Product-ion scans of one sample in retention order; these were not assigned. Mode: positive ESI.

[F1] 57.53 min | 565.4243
MZ intensity
120.9954 7
173.0594 5
199.1801 4
205.1218 7
215.1062 100
216.1095 10
229.1217 8
285.1843 16

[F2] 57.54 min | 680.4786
MZ intensity
439.2029 21
440.2065 4
495.2653 100
496.2688 23
551.3272 30
552.3307 9

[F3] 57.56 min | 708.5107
MZ intensity
83.0860 4
269.1894 6
439.2029 19
495.2650 100
496.2689 24
551.3270 36
552.3303 10
607.3899 8

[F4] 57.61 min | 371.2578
MZ intensity
95.0858 4
202.1349 5
217.1219 47
218.1251 6
228.1505 7
241.1581 4
255.1737 33
256.1770 6
270.1971 100
271.2004 20
335.2932 6

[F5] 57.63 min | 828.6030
MZ intensity
81.0704 4
89.0601 18
95.0859 4
133.0857 8
184.0730 11
309.2780 100
310.2814 13

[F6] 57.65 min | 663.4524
MZ intensity
383.1400 8
439.2032 43
440.2059 9
495.2654 100
496.2693 23
551.3277 12

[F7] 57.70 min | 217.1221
MZ intensity
69.0705 3
111.1170 1
133.0647 3
147.0801 3
147.1165 2
149.0596 5
155.0702 1
161.0595 32
162.0630 1
175.0751 26
179.0700 5
188.0829 1
189.0912 3
189.1271 3
217.1218 100

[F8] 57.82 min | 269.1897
MZ intensity
157.0646 8
171.0801 5
185.0958 3
199.1114 37
200.1146 4
202.1349 5
213.1270 15
214.1340 2
215.1428 3
227.1426 10
228.1508 4
241.1583 4
255.1738 27
269.1894 100

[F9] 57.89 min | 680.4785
MZ intensity
309.2779 27
310.2814 10
439.2029 22
440.2062 5
495.2652 100
496.2686 24
551.3273 31
552.3305 8
607.3893 4

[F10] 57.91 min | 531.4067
MZ intensity
57.0706 13
69.0705 7
71.0861 11
73.0290 17
77.0061 6
85.1016 8
97.1015 4
105.0007 100

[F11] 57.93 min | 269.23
MZ intensity
157.0645 20
171.0800 14
185.0958 7
199.1113 100
200.1147 12
202.1348 4
213.1269 34
215.1428 9
227.1425 24
228.1509 6
241.1582 6
255.1738 19

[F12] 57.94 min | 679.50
MZ intensity
81.0704 4
89.0601 9
133.0859 4
269.1897 5
309.2780 100
310.2813 13
439.2029 14
495.2654 71
551.3274 23

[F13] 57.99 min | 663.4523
MZ intensity
383.1397 9
439.2029 43
440.2062 8
495.2653 100
496.2688 22
551.3274 12

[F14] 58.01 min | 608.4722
MZ intensity
69.0705 4
89.0601 7
309.2780 100
310.2813 15
323.0902 22
324.0936 4

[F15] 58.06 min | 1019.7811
MZ intensity
439.2031 20
495.2653 100
496.2687 19
551.3275 47
552.3308 11
607.3900 10

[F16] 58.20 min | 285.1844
MZ intensity
81.0705 2
95.0859 3
157.0646 3
171.0801 5
173.0961 3
183.0802 2
185.0956 2
187.1114 3
197.0957 7
199.1114 14
201.1272 2
205.1219 3
211.1112 7
212.1183 2
213.1272 6
215.1062 21
216.1095 3
217.1218 4
225.1269 16
226.1293 2
229.1219 7
231.1375 2
238.1348 2
239.1426 4
239.1788 2
241.1582 3
243.1375 5
243.1738 3
254.1658 4
257.1895 6
267.1738 42
267.2098 3
268.1770 8
285.1842 100

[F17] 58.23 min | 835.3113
MZ intensity
69.0705 9
83.0860 10
97.1015 9
111.1168 4
184.0730 16
195.9619 5
418.1595 100
419.1627 15

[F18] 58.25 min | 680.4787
MZ intensity
81.0703 5
95.0858 5
309.2780 13
439.2029 23
440.2072 4
495.2653 100
496.2687 24
551.3269 32
552.3304 7

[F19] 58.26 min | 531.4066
MZ intensity
57.0706 14
69.0705 7
71.0861 10
73.0290 18
77.0060 6
85.1016 8
97.1014 5
105.0006 100

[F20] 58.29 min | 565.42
MZ intensity
89.0601 5
120.9953 5
205.1220 5
215.1062 78
216.1094 7
227.1746 5
229.1218 6
267.1735 4
285.1841 12
309.2779 100
310.2812 40

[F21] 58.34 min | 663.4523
MZ intensity
81.0703 5
184.0728 4
383.1403 7
439.2029 41
440.2064 7
495.2653 100
496.2693 18
551.3281 11

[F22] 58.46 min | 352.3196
MZ intensity
83.0860 6
84.0812 56
97.1015 4
102.0916 100
352.3197 40

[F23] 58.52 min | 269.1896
MZ intensity
157.0645 8
171.0800 5
185.0957 2
199.1113 37
200.1146 5
213.1269 13
215.1427 3
227.1425 8
241.1581 2
269.1893 100

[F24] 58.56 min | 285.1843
MZ intensity
95.0858 3
171.0800 9
183.0799 4
185.0957 3
187.1115 4
197.0956 10
199.1113 14
201.1271 3
205.1217 2
211.1114 7
213.1271 7
215.1063 23
215.1425 4
225.1269 23
226.1297 3
229.1219 6
238.1349 3
239.1424 5
241.1582 5
243.1379 4
243.1736 4
254.1660 8
255.1743 3
257.1893 6
267.1737 57
268.1771 10
285.1842 100

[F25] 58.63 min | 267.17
MZ intensity
67.0549 1
69.0704 3
81.0704 4
83.0860 1
95.0860 6
98.9846 5
109.1013 1
119.0856 1
157.1010 1
169.1006 2
185.0960 1
197.0958 25
197.1319 6
198.0991 3
199.1114 3
211.1114 8
211.1476 3
225.1271 7
225.1632 3
238.1351 1
239.1424 3
249.1634 6
252.1499 3
253.1584 7
267.1738 100

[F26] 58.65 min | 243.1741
MZ intensity
173.0958 100
174.0991 10
187.1113 8
243.1739 78

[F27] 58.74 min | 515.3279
MZ intensity
74.0969 5
291.0773 13
347.1394 47
348.1430 5
403.2025 100
404.2061 19
459.2647 10

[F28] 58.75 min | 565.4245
MZ intensity
86.0967 6
120.9953 11
199.1801 10
205.1217 10
215.1063 100
216.1097 16
227.1747 10
269.1890 10
285.0751 37
285.1844 20
309.2785 14
310.3097 6

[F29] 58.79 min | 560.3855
MZ intensity
269.1895 7
347.1393 19
403.2028 100
404.2061 20
459.2655 36
460.2690 8
515.3268 5

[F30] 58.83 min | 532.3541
MZ intensity
105.0007 8
347.1393 22
403.2026 100
404.2059 20
459.2653 29
460.2691 6

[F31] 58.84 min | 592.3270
MZ intensity
269.1893 7
292.2627 100
293.2661 15
301.0699 23
352.1162 10

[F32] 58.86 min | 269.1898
MZ intensity
83.0860 1
145.0645 2
157.0645 8
171.0802 5
185.0959 2
199.1114 37
200.1148 4
213.1270 12
215.1429 3
227.1426 9
241.1581 2
269.1894 100

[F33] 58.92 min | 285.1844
MZ intensity
171.0801 4
183.0801 5
185.0956 2
187.1114 2
197.0957 6
199.1113 16
200.1145 2
201.1270 4
211.1112 7
212.1184 2
213.1269 10
215.1061 5
225.1268 27
226.1299 4
229.1218 4
231.1375 2
238.1346 3
239.1424 7
243.1375 3
254.1659 11
255.1731 3
257.1895 2
267.1736 44
268.1770 7
285.1841 100

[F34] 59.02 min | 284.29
MZ intensity
171.0800 6
183.0800 9
185.0954 6
187.1114 4
197.0956 11
199.1113 34
201.1272 8
211.1113 15
212.1191 4
213.1269 24
215.1063 6
225.1268 65
229.1217 8
231.1376 5
238.1346 7
239.1425 15
243.1375 7
254.1658 29
255.1737 9
267.1737 100
284.2942 27

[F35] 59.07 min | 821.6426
MZ intensity
69.0705 17
83.0860 7
173.0958 26
175.1114 20
191.1062 100
192.1096 8
213.1270 8
215.1426 11
231.1375 5
267.1739 5
323.2357 5
393.3142 45
394.3179 10
411.3252 44
412.3284 8

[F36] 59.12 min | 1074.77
MZ intensity
81.0704 4
83.0859 5
109.1012 4
173.0957 41
174.0992 5
175.1113 24
176.1147 5
191.1062 100
192.1094 15
213.1270 10
215.1424 11
231.1375 5
269.1887 6
323.2350 4
393.3141 48
394.3177 17
411.3253 36
412.3287 13

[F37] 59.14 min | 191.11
MZ intensity
59.0499 4
108.9043 100
149.0232 8
149.9305 88
173.0957 22
191.1063 27

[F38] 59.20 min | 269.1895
MZ intensity
157.0646 8
171.0801 4
185.0960 2
199.1114 37
200.1148 5
213.1270 13
215.1428 3
227.1427 9
241.1583 3
269.1895 100

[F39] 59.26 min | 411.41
MZ intensity
69.0705 21
83.0859 7
173.0957 41
174.0991 4
175.1114 25
191.1062 100
192.1095 11
213.1269 10
215.1425 10
393.3142 25
394.3178 7

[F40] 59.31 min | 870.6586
MZ intensity
69.0705 19
83.0860 6
95.0858 5
107.0857 4
191.1063 6
249.1634 19
251.1790 11
375.3036 100
376.3071 22

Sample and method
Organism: Aspergillus wentii
Mass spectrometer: Q Exactive
Study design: Fungal artificial chromosome mass spectrometry (FAC-MS) study in which Aspergillus species extracts are used to detect metabolites from heterologously expressed biosynthetic gene clusters. Runs cover A. aculeatus, A. terreus and A. wentii, four each.
Study: FAC-MS A terreus
